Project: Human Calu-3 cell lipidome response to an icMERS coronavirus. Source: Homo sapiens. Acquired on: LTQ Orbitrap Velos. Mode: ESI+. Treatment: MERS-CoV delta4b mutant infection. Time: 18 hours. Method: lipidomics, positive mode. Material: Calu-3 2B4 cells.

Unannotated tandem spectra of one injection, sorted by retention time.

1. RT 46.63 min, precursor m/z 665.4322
591.4127   0.12, 609.4133   0.34, 647.5020   1.00.

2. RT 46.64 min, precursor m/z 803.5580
159.9885   0.04, 184.0731   0.88, 185.0774   0.07, 219.1744   1.00, 220.1775   0.70, 221.1810   0.20, 230.9977   0.04, 266.1466   0.04, 557.5510   0.04, 570.3530   0.04, 739.2770   0.05, 751.7408   0.06, 803.5493   0.19.

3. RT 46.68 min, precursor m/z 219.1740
121.1549   0.28, 135.0938   0.39, 138.1121   0.04, 142.0960   0.19, 147.0912   0.16, 161.1495   0.13, 163.1351   0.06, 177.1152   0.37, 177.9534   0.17, 201.2285   1.00, 203.2365   0.48.

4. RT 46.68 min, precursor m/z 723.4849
146.9311   0.05, 146.9816   0.34, 184.0735   0.09, 268.8160   0.04, 341.3855   0.04, 352.9298   0.04, 500.4857   0.10, 540.4749   1.00, 664.4660   0.06.

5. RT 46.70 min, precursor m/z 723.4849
599.6404   0.09, 625.6452   0.09, 664.4982   1.00, 665.6234   0.06, 705.5629   0.07, 706.5135   0.04.

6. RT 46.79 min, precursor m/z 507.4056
191.2424   0.06, 223.2281   0.04, 241.2171   0.06, 243.0979   0.04, 327.3018   0.05, 390.6660   0.04, 396.3960   0.05, 435.3403   0.07, 447.4089   0.14, 448.2673   0.10, 449.5201   0.05, 451.2607   0.08, 462.5250   0.14, 489.4868   1.00, 490.4797   0.23, 491.5016   0.06.

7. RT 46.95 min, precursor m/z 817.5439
184.0734   0.25, 198.9744   1.00, 216.9851   0.07, 219.1743   0.72, 325.2090   0.06, 463.2202   0.05, 515.2745   0.08, 535.2407   0.04, 537.2562   0.08.

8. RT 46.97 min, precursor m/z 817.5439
199.0039   0.12, 203.1406   0.07, 219.1328   1.00, 526.3430   0.04, 537.3584   0.05, 576.3371   0.06, 632.5850   0.11, 688.4553   0.19, 744.3386   0.49, 799.8055   0.05.

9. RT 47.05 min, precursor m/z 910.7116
283.1168   0.53, 474.2745   0.22, 573.1382   0.25, 628.4398   0.43, 647.4860   0.22, 648.7697   0.41, 649.6419   0.46, 650.6114   1.00, 692.3354   0.26, 696.6426   0.26, 726.7999   0.26, 766.5804   0.23, 823.6522   0.36, 824.9542   0.47, 825.6468   0.68, 851.5282   0.26, 892.6469   0.68, 893.5949   0.37.

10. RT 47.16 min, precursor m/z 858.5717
184.0639   0.61, 208.0909   0.24, 283.0259   0.31, 283.8953   0.17, 576.5432   0.26, 598.7134   0.57, 651.6216   0.39, 659.6438   0.72, 673.6566   0.96, 704.5067   0.29, 771.6486   1.00, 798.6335   0.20, 800.8791   0.55, 815.3168   0.31, 822.6970   0.19, 829.0338   0.21, 839.7248   0.19, 849.9440   0.32.

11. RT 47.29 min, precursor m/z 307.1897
71.0928   0.05, 99.0866   0.05, 140.9993   0.21, 148.9342   1.00, 166.9869   0.26, 250.9784   0.04, 289.1152   0.34.

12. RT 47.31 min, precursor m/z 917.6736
469.3501   0.62, 470.3593   1.00, 471.3830   0.60.

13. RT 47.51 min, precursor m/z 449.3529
85.0415   0.26, 86.0386   0.08, 99.0042   0.19, 100.0933   0.08, 141.0153   0.61, 142.0299   0.51, 143.0611   0.14, 148.9312   0.15, 149.9097   0.08, 150.9502   0.06, 289.1319   0.34, 290.1406   0.91, 291.1116   1.00, 307.1436   0.07, 308.2176   0.18, 309.1804   0.24, 431.3831   0.13.

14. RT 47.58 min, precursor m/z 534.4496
121.1134   0.09, 328.3853   0.15, 329.1765   0.12, 362.2534   0.07, 406.2845   0.07, 434.6835   0.07, 452.6919   0.09, 471.4352   0.06, 474.5243   0.16, 476.5434   0.21, 489.5100   0.11, 492.4459   0.09, 493.2288   0.07, 499.5545   0.11, 505.0247   0.08, 516.5381   0.96, 517.5888   1.00, 525.5498   0.19.

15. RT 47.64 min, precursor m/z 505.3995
191.1801   0.09, 211.0925   0.06, 240.2001   0.06, 284.2804   0.07, 349.1057   0.08, 387.3756   0.10, 389.3722   0.07, 416.4923   0.08, 427.2669   0.07, 433.4184   0.09, 445.4408   0.14, 460.5124   0.21, 469.5207   0.14, 473.3805   0.06, 478.5099   0.09, 486.8310   0.10, 487.5815   1.00, 497.3184   0.30.

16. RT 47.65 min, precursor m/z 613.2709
239.1493   0.47, 327.2594   0.08, 339.9893   0.21, 594.9276   0.05, 596.1622   1.00.

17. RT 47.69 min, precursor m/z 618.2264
167.0962   0.05, 322.2320   0.07, 404.9921   0.06, 449.5054   0.07, 485.5042   0.05, 505.4947   0.06, 555.3309   0.06, 557.7266   0.08, 559.8206   0.15, 560.9377   0.07, 572.5900   0.07, 573.6427   0.10, 581.7375   0.14, 585.8823   0.05, 599.7471   0.58, 600.6494   1.00, 601.5922   0.21, 606.6570   0.09.

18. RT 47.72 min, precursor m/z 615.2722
239.1807   0.27, 240.1829   0.08, 241.1905   0.08, 327.3495   0.07, 340.1130   0.05, 342.0078   0.12, 598.1448   1.00.

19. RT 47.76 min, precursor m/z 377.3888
107.1318   0.04, 109.0819   0.11, 121.0924   0.08, 135.0590   0.07, 149.0554   0.07, 167.1104   0.08, 191.1713   0.23, 195.1577   0.08, 205.2427   0.08, 233.1990   0.06, 243.2016   0.08, 289.3092   0.12, 317.2435   0.08, 321.2443   0.06, 333.3770   0.05, 341.3351   0.12, 359.4386   1.00, 360.4467   0.07.

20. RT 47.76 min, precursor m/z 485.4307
95.9060   0.16, 149.0597   0.26, 177.0792   0.18, 198.1090   0.16, 310.7361   0.20, 322.8363   0.17, 323.9120   0.20, 329.1703   0.32, 330.1748   1.00, 335.6773   0.21, 343.1870   0.33, 344.1912   0.85, 345.1939   0.28, 357.9736   0.20, 387.4626   0.18, 391.2565   0.17, 429.2529   0.43, 466.5067   0.17.

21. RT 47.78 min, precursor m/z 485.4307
125.1176   0.06, 341.3121   0.06, 359.2474   0.11, 373.3292   0.07, 401.4544   0.06, 422.1122   0.11, 425.4320   0.10, 426.4128   0.11, 429.3517   0.28, 430.4733   0.07, 440.4374   0.07, 449.3684   0.08, 454.6728   0.08, 458.8101   0.07, 466.8351   0.21, 467.5453   1.00, 468.4661   0.30, 476.9784   0.09.

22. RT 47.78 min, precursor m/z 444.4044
107.0995   0.89, 192.1120   1.00, 223.1136   0.84, 263.9031   0.89, 348.7089   0.99, 349.8930   0.94, 368.4303   0.96, 377.9090   0.99.

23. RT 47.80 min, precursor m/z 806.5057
152.0066   0.07, 184.0733   0.15, 185.0768   0.01, 219.1741   0.06, 241.1563   0.06, 370.1733   0.27, 588.3402   0.17, 806.5073   1.00.

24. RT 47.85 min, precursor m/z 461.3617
83.0028   0.12, 85.0382   0.48, 99.0320   0.55, 141.0259   1.00, 148.9353   0.13, 155.0282   0.51, 166.9484   0.08, 289.0774   0.97, 303.0999   0.81, 307.1527   0.76, 321.1721   0.74, 443.4490   0.04.

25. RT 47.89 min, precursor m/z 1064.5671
630.7606   0.33, 693.6967   0.37, 725.0791   0.33, 728.1611   0.69, 806.5663   0.54, 820.5458   0.37, 887.6266   0.61, 900.5156   0.43, 903.6284   0.54, 919.2229   1.00, 934.5364   0.33, 977.1396   0.71, 979.6252   0.94, 983.7713   0.38, 1006.3134   0.31, 1008.8450   0.29, 1033.1165   0.26, 1046.0991   0.26.

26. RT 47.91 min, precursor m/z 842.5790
184.1200   0.10, 302.8724   0.08, 463.4163   0.17, 495.5840   0.08, 546.3579   0.16, 602.6181   0.08, 657.6799   0.52, 723.6457   0.13, 741.6578   0.34, 754.2040   0.13, 755.5781   0.18, 757.6331   0.08, 767.7208   0.19, 768.6152   1.00, 782.7170   0.21, 784.7225   0.18, 824.7614   0.30, 833.1361   0.07.

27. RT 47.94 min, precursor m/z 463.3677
99.0481   0.65, 141.0642   0.93, 142.0614   0.51, 155.0951   0.62, 156.0579   0.54, 192.9763   0.65, 289.3356   0.29, 290.1107   0.71, 291.1896   0.62, 304.1836   0.77, 305.2211   0.67, 308.1822   0.59, 309.1700   0.34, 322.2141   0.55, 323.2198   0.51, 419.4274   0.38, 445.3803   1.00, 446.3584   0.52.

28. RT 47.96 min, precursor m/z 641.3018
195.1348   0.10, 253.2236   0.09, 317.1082   0.10, 371.1561   0.13, 508.7405   0.11, 521.4639   0.08, 531.8376   0.09, 542.5411   0.24, 556.5123   0.10, 567.4233   0.09, 583.6162   0.20, 585.6131   0.46, 589.4407   0.09, 597.1553   0.13, 605.7959   0.14, 623.4532   1.00, 624.5052   0.48, 625.4666   0.09.

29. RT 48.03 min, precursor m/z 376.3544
375.2403   0.01, 375.3700   0.02, 376.2058   0.01, 376.2600   0.35, 376.3547   1.00, 376.4294   0.01.

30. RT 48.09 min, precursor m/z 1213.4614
309.1572   0.12, 553.4219   0.10, 833.7548   0.24, 857.6339   0.05, 909.1843   0.11, 920.5979   0.19, 964.8687   0.16, 1062.5376   0.10, 1066.8853   0.09, 1084.5166   0.18, 1096.9811   0.13, 1099.8313   0.14, 1119.4570   0.77, 1125.6543   0.15, 1128.7529   1.00, 1135.1891   0.18, 1179.0613   0.24, 1195.2382   0.05.
